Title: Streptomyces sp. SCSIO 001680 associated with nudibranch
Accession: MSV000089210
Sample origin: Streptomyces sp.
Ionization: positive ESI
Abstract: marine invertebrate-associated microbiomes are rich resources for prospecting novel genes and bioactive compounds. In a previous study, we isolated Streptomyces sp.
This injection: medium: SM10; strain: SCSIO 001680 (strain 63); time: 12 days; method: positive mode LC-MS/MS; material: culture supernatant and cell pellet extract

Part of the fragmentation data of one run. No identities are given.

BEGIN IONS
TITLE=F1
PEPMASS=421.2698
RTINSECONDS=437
116.143 229
147.114 122
177.115 206
203.196 409
210.142 119
242.150 408
245.234 507
256.200 146
316.211 731
389.245 169
421.269 999
END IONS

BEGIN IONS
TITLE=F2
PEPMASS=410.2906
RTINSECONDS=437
110.135 460
195.135 90
228.174 55
291.209 281
302.233 94
319.200 125
326.230 84
333.250 529
334.253 131
349.242 54
361.242 575
378.267 57
393.264 999
410.289 82
END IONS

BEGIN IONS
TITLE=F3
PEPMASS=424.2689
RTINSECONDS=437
147.115 36
174.140 40
186.137 37
214.161 50
242.150 199
246.217 35
256.199 49
260.194 27
274.170 38
284.190 155
316.210 286
350.203 34
392.245 120
424.268 999
END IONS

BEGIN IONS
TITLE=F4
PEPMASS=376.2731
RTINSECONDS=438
125.139 26
209.168 153
218.166 73
275.202 81
292.225 143
302.208 129
376.272 999
END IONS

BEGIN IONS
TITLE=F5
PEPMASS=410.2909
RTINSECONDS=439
110.136 499
195.135 89
228.174 60
291.210 289
302.234 115
319.201 141
326.231 84
333.251 552
334.254 132
349.244 57
361.243 600
378.267 70
393.266 999
410.291 87
END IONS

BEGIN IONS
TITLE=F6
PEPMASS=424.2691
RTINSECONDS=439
147.115 44
174.141 42
186.138 47
210.143 53
242.151 207
246.217 51
256.200 60
260.194 34
274.171 38
284.190 150
316.212 278
350.204 48
392.246 134
424.269 999
END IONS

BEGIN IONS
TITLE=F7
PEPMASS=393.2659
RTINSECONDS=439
110.136 770
195.136 141
209.148 82
223.125 38
235.157 54
249.169 40
291.211 285
319.201 191
326.230 95
333.251 453
334.255 116
361.243 713
376.274 234
393.265 999
END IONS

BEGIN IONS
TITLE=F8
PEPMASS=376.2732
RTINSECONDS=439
125.140 29
209.169 135
292.226 158
302.209 145
376.273 999
END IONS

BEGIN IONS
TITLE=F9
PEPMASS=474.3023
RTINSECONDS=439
94.113 68
121.146 120
147.115 288
172.138 81
214.137 345
301.214 28
349.265 193
375.241 197
442.279 151
474.302 999
END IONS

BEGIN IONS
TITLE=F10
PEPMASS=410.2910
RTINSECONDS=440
110.136 457
195.136 95
228.174 58
291.209 280
302.234 121
319.201 131
326.231 84
333.251 521
334.254 120
349.244 60
361.243 568
378.268 64
393.266 999
410.290 95
END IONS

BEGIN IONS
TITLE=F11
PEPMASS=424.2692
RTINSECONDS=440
179.130 40
186.138 44
210.143 60
214.162 42
242.150 204
246.217 48
256.199 47
260.194 31
274.171 35
284.190 143
316.211 274
350.202 35
392.246 114
424.269 999
END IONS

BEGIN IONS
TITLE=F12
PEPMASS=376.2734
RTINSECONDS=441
126.123 31
209.169 145
218.167 86
275.202 72
292.226 189
302.209 122
376.273 999
END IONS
